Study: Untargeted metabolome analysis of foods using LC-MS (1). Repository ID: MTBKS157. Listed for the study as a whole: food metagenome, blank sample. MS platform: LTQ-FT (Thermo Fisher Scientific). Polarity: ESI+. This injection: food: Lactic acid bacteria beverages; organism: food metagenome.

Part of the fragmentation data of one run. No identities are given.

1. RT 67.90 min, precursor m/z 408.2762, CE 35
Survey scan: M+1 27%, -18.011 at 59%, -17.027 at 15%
390.2038 100
391.1787 54
186.9550 23
372.8140 20
284.9069 16
341.1650 14
278.2020 13
143.0915 13
377.1258 12
383.0809 12
283.2539 11
281.0983 10
355.4295 10
320.3221 9
211.1768 9
367.3521 8
400.1065 8
374.3223 8
389.4543 5
199.2459 5
362.3529 4

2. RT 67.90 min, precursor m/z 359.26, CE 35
341.2927 100
323.3511 22
342.1980 9
265.2324 7
247.1956 4
339.0248 3
196.9686 3
252.7720 3
122.9342 2
350.0032 2
288.6952 2
151.0802 2

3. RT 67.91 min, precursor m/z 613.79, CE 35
596.3347 100
595.1059 96
525.6519 67
569.5436 51
554.4732 37
577.2988 21
584.2449 20
209.1986 18
345.1907 15
517.2144 15
481.6972 14
317.3475 14
479.1017 13
191.1118 13
441.0159 12
325.1104 11
504.4359 10
534.2371 10
487.1105 9
463.8737 6
381.0083 5

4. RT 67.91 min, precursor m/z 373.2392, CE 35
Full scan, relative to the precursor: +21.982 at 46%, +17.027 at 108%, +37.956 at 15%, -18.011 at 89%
355.2885 100
327.2782 11
356.4218 9
337.3689 9
287.3557 6
279.0935 6
207.0350 6
319.2676 5
332.2472 5
329.1637 4
282.8210 4
273.8311 4
281.1606 3
257.1598 3
352.6751 3
272.1841 3
161.1187 3
163.1512 3
312.9922 2
245.0066 2
249.1849 2
284.9996 2

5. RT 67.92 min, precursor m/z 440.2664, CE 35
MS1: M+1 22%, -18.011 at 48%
404.9856 100
353.2678 96
386.8858 66
421.9970 58
423.2167 45
399.3416 44
281.1112 37
428.6905 34
221.1583 31
275.1516 28
294.9601 25
249.0827 19
125.1307 18
197.2039 17
322.2431 13
365.8941 12
365.0883 11
191.1282 10
382.2441 10
258.9722 10
201.0891 9
349.4013 8
380.2320 7

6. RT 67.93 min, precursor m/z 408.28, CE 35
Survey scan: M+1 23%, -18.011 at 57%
390.4715 100
391.3337 75
355.3981 73
378.2906 42
280.8088 42
234.1770 39
339.2787 36
266.1772 34
147.1309 34
379.3618 34
229.1120 23
211.0528 23
364.1872 22
163.1480 21
283.2310 20
277.0999 19
205.2216 15
139.0930 14
343.3019 14

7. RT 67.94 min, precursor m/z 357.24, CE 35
339.2810 100
321.3040 4
307.7390 3

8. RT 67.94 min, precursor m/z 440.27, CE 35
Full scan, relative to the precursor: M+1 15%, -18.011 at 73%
422.1617 100
421.3859 53
163.1081 26
423.2516 24
297.0612 23
405.3676 22
350.4109 21
386.2265 19
185.0497 17
129.0479 17
295.2388 14
391.4091 13
183.1930 11
204.8912 10
141.0842 10
291.3641 10
260.9973 9
403.9390 9
282.8351 9
130.9264 8
352.1816 8
381.3763 7
213.2461 7
175.0683 7
394.3233 6
320.1065 6
370.7142 6
379.3322 5

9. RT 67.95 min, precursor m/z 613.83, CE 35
525.4010 100
596.3058 91
552.8037 75
597.1971 66
309.7353 61
351.2004 56
267.0607 55
566.7876 54
302.1640 50
325.8942 41
308.8699 38
368.2325 37
577.2150 37
318.0385 32
486.8659 31
535.6936 31
257.2631 31
570.8685 25
306.2869 23
388.4320 21
500.8747 16
443.0338 15
451.3370 14
483.3292 11
358.1304 11
391.3721 10

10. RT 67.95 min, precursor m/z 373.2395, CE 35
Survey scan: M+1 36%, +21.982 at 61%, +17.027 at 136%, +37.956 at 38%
355.1057 100
279.1122 13
281.1973 12
311.3728 9
156.9953 7
310.2945 7
245.1205 7
298.8214 6
211.1364 6
219.1406 6
196.9541 6
213.2521 5
335.4021 5
332.0789 4
199.0706 4
317.3330 3
291.9465 3
286.9473 3
338.0804 3
223.2214 3
356.3892 2
331.3403 2
293.2928 2
207.1904 2
308.8406 2

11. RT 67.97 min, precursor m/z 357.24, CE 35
339.2748 100
321.0979 11
245.2502 7
315.8896 5
343.0737 3
267.2581 2

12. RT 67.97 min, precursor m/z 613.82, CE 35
480.4763 100
589.8379 35
596.5299 30
457.0820 30
305.3056 25
391.3422 20
367.1292 18
578.0869 14
281.0931 13
424.2408 12
567.5626 12

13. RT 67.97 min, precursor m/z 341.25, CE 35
323.2427 100
257.1025 5
299.3148 4
305.0643 3
169.1889 2

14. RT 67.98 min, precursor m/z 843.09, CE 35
816.8155 100
824.4318 96
807.3527 52
526.7057 25
614.1938 21
806.4014 17
798.7208 11
640.2411 10

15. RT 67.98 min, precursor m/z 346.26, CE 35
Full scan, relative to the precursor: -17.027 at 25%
328.2986 100
297.1893 72
329.1216 65
293.2863 57
311.3277 48
250.9353 45
109.0240 32
275.2132 26
204.9902 26
336.6753 21
266.0764 18
195.0826 18
241.0291 16
254.8366 16
309.9939 13
315.1611 11
177.8630 10
139.1612 10
235.0716 8
304.7405 7
273.2313 7
196.9847 6
229.1863 6
279.3274 5
142.9832 5

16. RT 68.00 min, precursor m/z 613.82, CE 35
523.3378 100
604.7204 80
595.4567 74
335.2546 48
420.2906 40
324.9426 33
553.7466 28
365.3022 18
425.3998 16
573.5836 15
409.3179 13
596.5741 11

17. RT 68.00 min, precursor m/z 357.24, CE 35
339.3732 100
321.3203 11
235.1611 4
167.1390 4
349.1017 2
241.2999 2
285.3248 2

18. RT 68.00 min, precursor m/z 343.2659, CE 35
325.2407 100
307.0634 4

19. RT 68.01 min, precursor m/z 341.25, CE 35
323.2454 100
181.0986 5
245.2408 4
305.3622 4
237.9524 4
239.1768 4
146.8594 4
299.1598 3
247.2458 3
253.1783 2
135.0047 2
294.1340 2

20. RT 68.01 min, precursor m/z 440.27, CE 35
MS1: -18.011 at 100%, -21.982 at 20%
422.3493 100
404.8770 40
387.3079 38
421.4305 34
341.9738 29
391.3316 28
423.3402 26
411.2471 21
134.9128 19
240.8362 19
188.7827 18
351.1797 17
353.3487 17
394.9772 16
272.2493 12
419.2408 11
234.9687 11
382.4048 11
173.1145 11
205.2180 10
393.7649 10
408.9610 9
396.2876 9
307.1440 9
294.9440 8
356.9945 8
371.1061 7
416.4860 7

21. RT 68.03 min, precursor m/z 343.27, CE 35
325.2525 100
307.1381 4

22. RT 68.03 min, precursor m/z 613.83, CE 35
541.1928 100
595.3692 81
354.4308 71
310.1624 70
453.3196 64
590.0849 64
399.1580 39
578.7859 35
479.0777 22
484.2736 21
433.3182 19
567.9855 16
566.1003 14
501.1493 11
596.5182 10

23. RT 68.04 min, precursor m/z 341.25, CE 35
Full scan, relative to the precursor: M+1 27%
323.2290 100
161.0728 7
305.2642 6
297.2366 4
211.1262 4
249.1296 3
267.1009 3
108.9719 3
184.8757 2

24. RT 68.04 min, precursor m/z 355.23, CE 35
337.3238 100
313.7776 12
319.2470 6
295.2460 4
267.2310 3
252.9900 3
197.0983 2
269.1793 2
325.3907 2
211.2275 2

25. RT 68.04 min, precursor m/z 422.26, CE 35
337.3905 100
372.8618 49
386.8977 43
405.2059 38
390.8614 35
319.3198 27
369.4374 23
404.2840 22
252.8453 18
185.0259 18
377.3987 15
355.3930 14
311.1942 13
197.0596 12
297.1072 12
246.9778 11
386.2279 11
299.2794 11
271.2637 10
378.3734 10
155.2035 9
317.2362 9
379.0193 8
282.9970 8
381.1943 8
228.7893 8
136.8270 8
202.8132 8

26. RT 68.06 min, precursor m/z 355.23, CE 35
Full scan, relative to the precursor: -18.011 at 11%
337.2569 100
313.7551 27
311.3150 5
225.1114 4
309.1897 3
319.2681 3
331.3761 3
338.3237 2
307.1806 2
192.8907 2

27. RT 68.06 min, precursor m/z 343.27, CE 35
325.3200 100
307.2442 4
297.1956 3
240.2453 2
269.1631 2

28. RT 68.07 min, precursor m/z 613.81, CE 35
595.1559 100
427.0698 88
481.5699 71
567.3513 62
581.3249 60
578.2422 42
369.2292 31
568.1586 27
397.3727 24
596.1413 14

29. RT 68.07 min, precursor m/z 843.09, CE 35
820.9419 100
824.4555 96
680.1249 96
520.3563 80
682.7147 51
438.1105 46
440.1577 42

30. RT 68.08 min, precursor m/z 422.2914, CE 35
337.2795 100
387.0244 28
405.1951 19
373.0592 18
376.0660 18
390.4367 18
367.9218 15
404.2411 14
386.3264 14
295.0911 13
209.0495 13
391.1041 11
335.6998 9
319.3155 9
169.1316 8
369.0396 7
185.0683 7
186.8831 7
199.2478 6
231.9139 6
254.0616 5
362.1683 5
178.9661 5
317.1063 4
237.3003 4
225.1665 3
372.1047 3
229.1012 3

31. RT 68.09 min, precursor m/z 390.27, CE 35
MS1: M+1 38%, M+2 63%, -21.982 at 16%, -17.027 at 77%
341.2603 100
355.3424 38
354.7211 13
373.2781 10
359.1374 6
337.0356 5
237.0712 4
274.7821 4
362.2313 3
327.3464 3
348.9236 3
287.2451 2
304.1424 2

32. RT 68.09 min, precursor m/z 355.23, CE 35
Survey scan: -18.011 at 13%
337.3035 100
313.8437 22
285.1282 4
295.2532 3
243.2872 2

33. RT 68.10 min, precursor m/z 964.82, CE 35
935.2798 100
729.6045 19
448.3109 13
913.0997 10
922.7490 8
847.7093 8

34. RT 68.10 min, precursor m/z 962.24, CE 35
545.9183 100

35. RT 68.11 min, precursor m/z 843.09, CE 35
564.2321 100
602.8997 58

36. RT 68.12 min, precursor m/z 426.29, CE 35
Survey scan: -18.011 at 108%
408.4024 100
367.2358 29
409.2967 29
390.4333 25
355.2432 21
398.3898 19
352.2380 19
169.0337 16
373.0156 15
327.3895 15
178.0118 14
249.2354 13
291.8319 12
362.9078 12
319.1750 11
356.2148 10
339.7024 9
417.0645 9
312.7880 9
325.3928 9
320.7107 8
351.2113 8
378.3462 8
213.0041 7
195.1421 7
272.8961 7
385.8874 7
282.2646 6

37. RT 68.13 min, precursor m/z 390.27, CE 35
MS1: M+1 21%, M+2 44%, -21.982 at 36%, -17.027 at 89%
341.3451 100
355.1149 55
373.0218 37
359.3654 16
372.2951 12
354.1964 9
290.0370 4
307.1751 4
345.0929 3
236.8949 2
141.0382 2

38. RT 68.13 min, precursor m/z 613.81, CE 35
508.5403 100
595.3336 74
282.1327 60
578.9129 49
408.3881 44
337.3601 39
421.2188 37
511.2213 34
555.3661 26
385.3031 16
412.4436 12

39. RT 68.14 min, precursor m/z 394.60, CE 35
377.3254 100
221.0672 68
341.2661 58
349.2548 49
371.7363 34
256.8865 28

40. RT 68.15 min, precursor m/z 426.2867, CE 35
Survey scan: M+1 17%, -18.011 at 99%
408.0896 100
409.2094 30
253.2268 20
380.6842 20
399.1105 19
391.3248 19
263.3062 18
373.2786 17
194.9923 17
320.1552 14
339.4139 14
353.2104 12
255.3012 10
292.0879 9
281.3107 8
349.1067 7
235.1624 7
262.3120 7
197.0202 6
384.0332 5
395.1570 5
141.0118 5
226.0491 4
362.8396 4
366.0907 3
135.9529 2
236.9915 2

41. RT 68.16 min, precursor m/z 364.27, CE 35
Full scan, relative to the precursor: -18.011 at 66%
347.2699 100
287.0049 90
304.9944 85
122.9609 50
203.0768 44
319.0441 34
264.0014 33
329.1299 31
314.8508 21
219.1630 19
311.2032 19
218.0776 19
314.1655 15
306.1741 14
176.9554 14
130.9625 13
275.0948 12
158.1600 12
293.2922 11

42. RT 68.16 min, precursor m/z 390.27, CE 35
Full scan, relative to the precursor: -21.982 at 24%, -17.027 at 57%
341.2605 100
372.4451 39
355.2870 35
359.0497 25
373.2994 23
345.1046 14
327.1141 9
302.9461 7
378.1743 7
126.9623 6
195.0655 5
286.2300 4
371.3446 3
309.3344 3
235.1888 3
313.0807 3

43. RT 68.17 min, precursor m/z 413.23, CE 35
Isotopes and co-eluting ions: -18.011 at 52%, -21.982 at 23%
395.1412 100
213.2515 16
308.7417 15
255.2703 12
341.1752 11
234.9232 10
355.3384 10
346.7545 10
301.3163 7
297.1775 7
226.0877 7
353.1844 6
241.1693 6
356.9309 6
311.2316 5
283.1433 5
240.1417 5
212.1622 5
227.1322 5
327.1058 4
174.8776 3
296.3586 3
244.0652 3

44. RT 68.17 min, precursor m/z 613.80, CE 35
317.3334 100
568.1386 87
349.0918 59
584.9189 34
571.6647 32
541.0782 29
429.9922 27
367.4251 24
499.5416 15

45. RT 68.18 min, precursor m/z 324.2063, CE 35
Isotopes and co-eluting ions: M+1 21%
268.1269 100
212.0587 4

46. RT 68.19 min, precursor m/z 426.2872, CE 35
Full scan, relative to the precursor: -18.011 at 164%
409.2115 100
353.2930 74
408.3930 71
390.4004 68
324.3011 60
337.8038 39
374.7555 34
211.1178 34
364.2321 28
141.1512 28
377.2170 24
283.9875 24
260.9046 21
168.9654 15

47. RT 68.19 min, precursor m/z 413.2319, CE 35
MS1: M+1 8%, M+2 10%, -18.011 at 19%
395.3168 100
325.3361 30
254.2171 18
285.1137 12
238.9760 12
311.0280 12
255.1174 10
269.2196 10
339.7611 10
327.2834 9
377.3602 8
257.2552 7
185.1296 7
241.2852 6
219.9454 5
329.1974 5
171.0708 5
250.9007 5
153.0554 5
228.0546 5
367.2376 5
369.3839 4
228.9643 4
281.9602 4
240.2841 4
214.0160 4
286.0943 4
249.2059 4

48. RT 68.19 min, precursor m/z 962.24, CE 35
922.9193 100
928.6511 71
943.5131 61
790.0479 55
735.7401 54
900.5189 52
872.0966 35
944.9492 33
491.1975 22
918.8188 17

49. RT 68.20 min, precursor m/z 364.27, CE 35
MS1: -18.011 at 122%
346.1334 100
305.2556 71
347.3320 67
287.2124 23
333.1227 22
329.1708 18
328.1305 16
133.0940 15
184.9929 13
137.1207 11
351.6508 10
259.1960 9
147.1597 8
276.9061 7
243.1425 6
113.0428 6
323.0699 6
223.2696 6
355.3135 4
273.9227 4
320.3103 4
249.1191 4
134.9672 4
108.9940 4
303.1892 3
295.2472 3
197.0889 3
315.2514 3

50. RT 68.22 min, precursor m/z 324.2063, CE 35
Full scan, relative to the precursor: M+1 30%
268.1070 100
212.1025 3

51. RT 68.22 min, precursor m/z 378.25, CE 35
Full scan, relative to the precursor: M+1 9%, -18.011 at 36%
342.6818 100
360.1194 81
360.9873 66
143.9889 61
123.0269 55
329.0479 52
235.2091 34
138.8976 23
251.1681 23
112.9051 22
304.1916 19
128.9366 18
337.1119 16
364.9873 15
176.9550 15
273.2809 15
246.1162 14
137.1269 14
324.7350 13
318.0140 13
154.9678 12
147.0464 12
140.9030 12
179.0130 12
244.1427 11
158.9686 11
290.1394 10
216.9562 8
